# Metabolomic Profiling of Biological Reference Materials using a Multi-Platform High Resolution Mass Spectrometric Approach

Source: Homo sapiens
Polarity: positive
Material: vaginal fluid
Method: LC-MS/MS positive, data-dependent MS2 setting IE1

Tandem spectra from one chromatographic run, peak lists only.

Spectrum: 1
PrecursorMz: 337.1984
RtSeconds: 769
mz_values: [71.9278, 126.0525, 141.1276, 151.1118, 212.2008, 234.1826, 265.2758, 279.2404, 319.2270, 337.1983]
intensity_values: [1, 20, 1, 1, 9, 24, 1, 27, 2, 100]

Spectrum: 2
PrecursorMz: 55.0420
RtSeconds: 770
mz_values: [51.0232, 53.0025, 53.0389, 55.0420]
intensity_values: [3, 29, 64, 100]

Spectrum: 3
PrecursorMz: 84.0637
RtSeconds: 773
mz_values: [53.0025, 56.0498]
intensity_values: [19, 100]

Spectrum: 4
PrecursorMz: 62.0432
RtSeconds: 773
mz_values: [62.0369, 62.0432, 62.0489]
intensity_values: [63, 100, 13]

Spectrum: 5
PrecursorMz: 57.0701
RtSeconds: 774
mz_values: [53.0025]
intensity_values: [100]

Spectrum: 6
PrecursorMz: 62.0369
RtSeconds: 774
mz_values: [62.0369, 62.0433, 62.0489]
intensity_values: [72, 100, 13]

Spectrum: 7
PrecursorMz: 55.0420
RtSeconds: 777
mz_values: [51.0233, 53.0025, 53.0389, 55.0420]
intensity_values: [3, 28, 62, 100]

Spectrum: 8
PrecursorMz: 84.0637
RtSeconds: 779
mz_values: [56.0498, 65.3854, 69.1447]
intensity_values: [100, 20, 20]

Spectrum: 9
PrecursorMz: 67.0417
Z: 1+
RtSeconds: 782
mz_values: [64.8129, 65.0386]
intensity_values: [35, 100]

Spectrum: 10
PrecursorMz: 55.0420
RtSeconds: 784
mz_values: [51.0233, 53.0026, 53.0390, 55.0420]
intensity_values: [2, 32, 60, 100]

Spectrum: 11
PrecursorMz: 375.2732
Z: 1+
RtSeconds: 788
mz_values: [54.8929, 64.9277, 70.0559, 81.0702, 86.0965, 109.1015, 163.0756, 165.1266, 209.0468, 277.2157, 278.7849, 339.2156, 347.7726]
intensity_values: [39, 47, 50, 57, 81, 53, 56, 85, 54, 100, 60, 72, 54]

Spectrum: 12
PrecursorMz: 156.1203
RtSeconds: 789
mz_values: [72.9372, 73.9375, 77.0417, 87.0625, 90.9478, 91.9481, 92.0806, 93.0368, 105.0731, 108.9585, 110.0967, 113.9637, 114.9659, 121.0680, 123.0837, 128.0890, 131.9743, 132.9768, 133.1044]
intensity_values: [18, 4, 8, 2, 8, 4, 3, 4, 100, 2, 2, 18, 16, 3, 2, 2, 14, 14, 32]

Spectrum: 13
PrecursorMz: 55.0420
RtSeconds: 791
mz_values: [51.0233, 53.0026, 53.0389, 55.0420]
intensity_values: [3, 30, 59, 100]

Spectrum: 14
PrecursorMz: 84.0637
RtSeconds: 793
mz_values: [56.0498, 56.9582]
intensity_values: [100, 21]

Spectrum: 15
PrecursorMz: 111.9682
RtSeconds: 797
mz_values: [59.9306, 68.0497, 70.9418, 79.9959, 83.0603, 84.0807, 88.0041, 88.9523, 89.0018, 95.0239, 95.0603, 97.0096, 98.0072, 106.9628, 107.0126, 110.0252, 111.9682]
intensity_values: [5, 4, 99, 2, 2, 3, 6, 62, 75, 3, 39, 9, 100, 17, 14, 9, 14]

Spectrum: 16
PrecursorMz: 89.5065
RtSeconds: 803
mz_values: [55.9347, 71.9293, 72.0809, 72.9371, 74.9976, 77.9988, 84.0028, 87.0040]
intensity_values: [13, 2, 10, 49, 3, 6, 2, 100]

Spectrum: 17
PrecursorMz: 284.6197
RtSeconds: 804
mz_values: [86.0961, 98.9837, 160.9765, 213.9550, 222.9678, 240.2068, 240.2318, 249.1448]
intensity_values: [3, 2, 4, 2, 4, 3, 100, 4]

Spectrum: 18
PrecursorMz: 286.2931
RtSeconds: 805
mz_values: [86.0963, 240.2322, 241.2353, 286.2929]
intensity_values: [2, 15, 85, 100]

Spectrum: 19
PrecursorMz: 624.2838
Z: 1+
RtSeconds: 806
mz_values: [86.0963, 104.1069, 184.0733, 483.2277, 624.2823]
intensity_values: [4, 16, 100, 2, 10]

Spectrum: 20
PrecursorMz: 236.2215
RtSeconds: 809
mz_values: [70.0656, 120.0809, 149.9458, 166.0861, 213.0104]
intensity_values: [38, 89, 34, 100, 41]

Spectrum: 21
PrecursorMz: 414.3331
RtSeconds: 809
mz_values: [57.0701, 60.0810, 69.0700, 81.0698, 83.0854, 84.0808, 85.0284, 95.0854, 97.1011, 101.1075, 109.1012, 127.1114, 129.1022, 130.0862, 141.1023, 144.1019, 147.1127, 173.1173, 186.1234, 187.1079, 204.1342, 211.2056, 217.1944, 235.2051, 240.2316, 271.2266, 294.2784, 357.3101]
intensity_values: [4, 17, 5, 5, 6, 67, 73, 6, 6, 7, 6, 4, 74, 57, 4, 5, 100, 6, 14, 4, 33, 6, 6, 5, 6, 4, 8, 9]

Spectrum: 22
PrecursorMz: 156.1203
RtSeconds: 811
mz_values: [72.9371, 73.9375, 77.0417, 87.0622, 90.9477, 91.9480, 93.0367, 105.0730, 108.9584, 113.9637, 114.9658, 115.0939, 121.0679, 123.0836, 128.0891, 131.9743, 132.9761, 133.1043]
intensity_values: [16, 7, 11, 3, 10, 5, 5, 100, 3, 22, 19, 2, 4, 4, 2, 12, 16, 36]

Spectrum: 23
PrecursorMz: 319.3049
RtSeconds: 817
mz_values: [56.0499, 60.0446, 61.0480, 62.0489, 74.0601, 81.0700, 83.0854, 95.0857, 99.0804, 107.0856, 109.1014, 199.9662, 201.9637, 237.9406, 253.2717, 255.0679, 265.2723, 271.2823, 272.9227, 273.8864, 273.9166, 283.2820, 301.2158, 301.2924, 319.3012]
intensity_values: [3, 100, 15, 4, 3, 3, 2, 2, 3, 2, 3, 3, 3, 6, 3, 4, 3, 5, 17, 2, 72, 25, 4, 34, 85]

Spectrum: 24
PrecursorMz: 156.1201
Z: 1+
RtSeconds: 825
mz_values: [72.9371, 77.0417, 87.0622, 90.9478, 93.0366, 105.0730, 113.9635, 114.9655, 121.0679, 123.0836, 131.9740, 132.9766, 133.1043]
intensity_values: [5, 11, 3, 2, 5, 100, 4, 4, 4, 4, 2, 3, 35]

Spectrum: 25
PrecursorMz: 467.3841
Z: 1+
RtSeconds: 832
mz_values: [57.0701, 61.0399, 69.0699, 71.0854, 80.0496, 85.1008, 86.0964, 92.0814, 95.0856, 116.0704, 124.0395, 142.0265, 142.1231, 184.0732, 243.1083, 277.2160, 294.2419, 324.2939, 324.3256, 330.2195, 336.2497, 354.2166, 390.1953, 408.2078, 429.1835, 467.3874]
intensity_values: [3, 5, 2, 2, 3, 2, 4, 3, 2, 3, 4, 4, 2, 36, 3, 4, 5, 2, 100, 4, 3, 3, 3, 7, 2, 20]

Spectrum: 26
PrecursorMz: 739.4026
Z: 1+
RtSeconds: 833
mz_values: [71.9375, 86.0964, 92.0782, 104.1069, 105.0989, 109.1008, 170.8785, 184.0733, 185.0767, 292.7912, 353.2293, 409.1629, 469.4693, 712.0609]
intensity_values: [3, 5, 6, 9, 3, 3, 3, 98, 4, 3, 100, 48, 4, 4]

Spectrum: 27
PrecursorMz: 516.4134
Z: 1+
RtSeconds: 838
mz_values: [60.0446, 61.0398, 86.0964, 90.0548, 92.0802, 132.0767, 132.1021, 184.0734, 185.0771, 367.3360, 375.2286, 516.4149]
intensity_values: [2, 5, 5, 12, 3, 100, 5, 29, 6, 2, 3, 90]

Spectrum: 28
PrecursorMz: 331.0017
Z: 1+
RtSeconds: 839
mz_values: [60.0447, 67.0545, 71.0856, 81.0697, 85.1010, 93.0699, 95.0853, 98.9841, 99.0805, 107.0856, 113.0960, 121.1014, 163.1116, 174.9920, 176.9890, 252.9969, 277.2170, 293.2107, 313.3287]
intensity_values: [3, 2, 3, 3, 2, 3, 3, 100, 3, 2, 3, 2, 3, 11, 18, 4, 6, 3, 4]

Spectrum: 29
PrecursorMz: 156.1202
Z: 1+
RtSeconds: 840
mz_values: [77.0417, 87.0623, 93.0366, 105.0730, 115.0938, 121.0682, 123.0836, 128.0890, 133.1043]
intensity_values: [10, 3, 5, 100, 2, 3, 3, 2, 36]

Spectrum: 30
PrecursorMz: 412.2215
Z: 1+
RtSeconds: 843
mz_values: [184.0732, 294.2426, 354.2634, 376.2453, 412.2221]
intensity_values: [6, 3, 19, 100, 37]

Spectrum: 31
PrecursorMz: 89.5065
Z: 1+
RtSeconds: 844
mz_values: [55.0547, 55.9346, 71.9402, 72.0446, 72.0808, 72.9371, 74.9976, 77.9988, 84.0027, 87.0040]
intensity_values: [2, 9, 2, 4, 11, 49, 5, 6, 4, 100]

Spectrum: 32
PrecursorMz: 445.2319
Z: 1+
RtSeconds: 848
mz_values: [184.0732, 373.1973, 409.1779, 409.2550, 445.2307]
intensity_values: [10, 5, 9, 100, 55]

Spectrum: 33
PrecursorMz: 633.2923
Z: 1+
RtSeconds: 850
mz_values: [184.0731, 543.3290, 559.3206, 561.3388, 579.3057, 595.2963, 597.3149, 633.2883]
intensity_values: [3, 2, 3, 15, 1, 6, 56, 100]

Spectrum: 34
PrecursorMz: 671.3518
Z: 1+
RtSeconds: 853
mz_values: [62.9777, 70.0229, 126.9950, 184.0733, 188.7794, 435.8382, 545.3455, 561.3391, 563.3530, 581.3212, 581.4137, 597.3131, 599.3234, 617.3624, 633.2852, 635.2860, 635.3781, 671.3516]
intensity_values: [2, 2, 2, 6, 2, 2, 31, 7, 4, 74, 5, 14, 12, 2, 16, 26, 18, 100]

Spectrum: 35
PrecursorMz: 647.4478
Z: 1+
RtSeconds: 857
mz_values: [57.0703, 71.9187, 184.0736, 191.8303, 220.1309, 452.3239, 521.3503, 524.7917, 529.3487, 575.3555, 611.3212]
intensity_values: [17, 24, 70, 19, 20, 26, 21, 19, 53, 32, 100]

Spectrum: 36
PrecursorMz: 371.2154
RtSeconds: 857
mz_values: [60.0447, 69.0699, 81.0701, 83.0854, 97.1012, 111.1173, 236.2101, 253.2357, 268.2639, 271.2458, 313.2564, 333.2060, 335.2401]
intensity_values: [4, 3, 2, 4, 3, 2, 3, 4, 5, 10, 56, 3, 100]

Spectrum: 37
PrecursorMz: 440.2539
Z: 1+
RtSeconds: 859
mz_values: [142.1229, 277.2165, 299.2581, 322.2737, 382.2959, 404.2771, 404.3315, 408.2083, 422.2184, 440.2553]
intensity_values: [3, 3, 3, 3, 13, 100, 4, 4, 4, 29]

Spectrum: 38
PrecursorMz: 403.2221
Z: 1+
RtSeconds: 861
mz_values: [184.0742, 293.2092, 365.2288, 367.1630, 367.2450, 403.2204]
intensity_values: [2, 8, 5, 6, 100, 11]

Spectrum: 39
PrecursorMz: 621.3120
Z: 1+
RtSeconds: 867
mz_values: [65.0366, 69.0341, 529.3494, 531.3524, 545.3447, 547.3599, 549.3686, 575.3556, 583.3323, 585.3350]
intensity_values: [3, 4, 8, 2, 11, 100, 10, 13, 66, 64]

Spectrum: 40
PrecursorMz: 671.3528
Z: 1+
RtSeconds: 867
mz_values: [53.0072, 92.9592, 184.0735, 324.2500, 465.1810, 483.0624, 527.3356, 545.3445, 561.2858, 581.3213, 595.2952, 597.3160, 599.2963, 617.3654, 633.2816, 635.2812, 635.3773, 671.3522]
intensity_values: [2, 2, 4, 3, 2, 2, 2, 15, 2, 68, 2, 10, 5, 2, 14, 17, 19, 100]

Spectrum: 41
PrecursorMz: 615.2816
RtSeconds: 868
mz_values: [541.3103, 543.3298, 577.2812, 577.3649, 579.3035, 579.3824, 615.2745]
intensity_values: [2, 23, 4, 2, 65, 3, 100]

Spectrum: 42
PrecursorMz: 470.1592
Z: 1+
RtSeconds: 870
mz_values: [211.8756, 259.2068, 277.2161, 294.2428, 324.3256, 325.3271, 336.2536, 350.1821, 358.2349, 360.2404, 368.1952, 370.1901, 372.2305, 374.2271, 394.2108, 396.2095, 410.2037, 412.2017, 432.1859, 434.1835, 434.2451, 470.1589]
intensity_values: [2, 4, 4, 4, 5, 8, 5, 3, 100, 9, 8, 4, 4, 13, 11, 21, 31, 16, 79, 39, 4, 33]

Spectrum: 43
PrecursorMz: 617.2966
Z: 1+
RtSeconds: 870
mz_values: [543.3288, 545.3447, 579.3040, 581.3191, 617.2908]
intensity_values: [9, 42, 15, 94, 100]

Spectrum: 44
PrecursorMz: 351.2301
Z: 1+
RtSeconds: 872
mz_values: [98.9839, 129.8803, 160.8957, 290.2064, 291.2090, 297.0650, 315.1909]
intensity_values: [4, 4, 4, 13, 100, 4, 14]

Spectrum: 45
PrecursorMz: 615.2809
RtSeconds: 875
mz_values: [264.2673, 541.3085, 543.3295, 577.2871, 577.3647, 579.3043, 579.3820, 615.2764]
intensity_values: [2, 1, 18, 2, 2, 61, 2, 100]

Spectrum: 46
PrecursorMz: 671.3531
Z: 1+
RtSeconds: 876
mz_values: [92.0797, 97.0439, 184.0743, 527.3304, 545.3450, 561.2907, 563.3082, 581.3215, 597.2885, 599.2814, 617.3655, 633.2817, 635.2725, 635.3770, 671.3514]
intensity_values: [3, 2, 5, 4, 27, 6, 9, 66, 6, 6, 6, 12, 18, 19, 100]

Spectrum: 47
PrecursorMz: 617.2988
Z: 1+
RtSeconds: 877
mz_values: [527.3376, 543.3282, 545.3453, 579.3038, 581.3192, 617.2910]
intensity_values: [2, 6, 39, 14, 86, 100]

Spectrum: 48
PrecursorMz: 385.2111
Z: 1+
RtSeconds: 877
mz_values: [92.0812, 95.0853, 133.1015, 135.1166, 159.1162, 173.1322, 184.0732, 317.2099, 327.2718, 349.2333, 367.3362, 385.2105]
intensity_values: [2, 3, 2, 2, 4, 2, 3, 3, 7, 100, 14, 57]

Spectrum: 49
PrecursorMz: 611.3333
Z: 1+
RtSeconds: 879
mz_values: [63.9278, 67.9255, 92.0800, 127.1120, 155.1066, 159.0300, 165.8608, 260.0540, 527.3372, 529.3500, 545.9750, 565.3214, 575.3553, 611.3317]
intensity_values: [2, 5, 3, 3, 4, 3, 2, 3, 5, 41, 3, 30, 59, 100]

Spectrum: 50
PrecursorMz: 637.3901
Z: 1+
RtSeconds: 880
mz_values: [89.0011, 92.0798, 104.8867, 139.0544, 185.9989, 195.8298, 356.1971, 527.3334, 529.3514, 547.3606, 561.3427, 563.2957, 565.3122, 599.3215, 601.2916, 637.3912]
intensity_values: [2, 4, 2, 2, 2, 2, 2, 14, 21, 77, 3, 15, 18, 27, 19, 100]

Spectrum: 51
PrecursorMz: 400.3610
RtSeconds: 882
mz_values: [60.0447, 83.0854, 184.0727, 199.0739, 263.2368, 280.2624, 296.2948, 297.2979, 298.2734, 322.2729, 340.2843, 342.2910, 362.2661, 364.2748]
intensity_values: [4, 2, 3, 3, 2, 5, 12, 61, 11, 2, 50, 4, 100, 9]
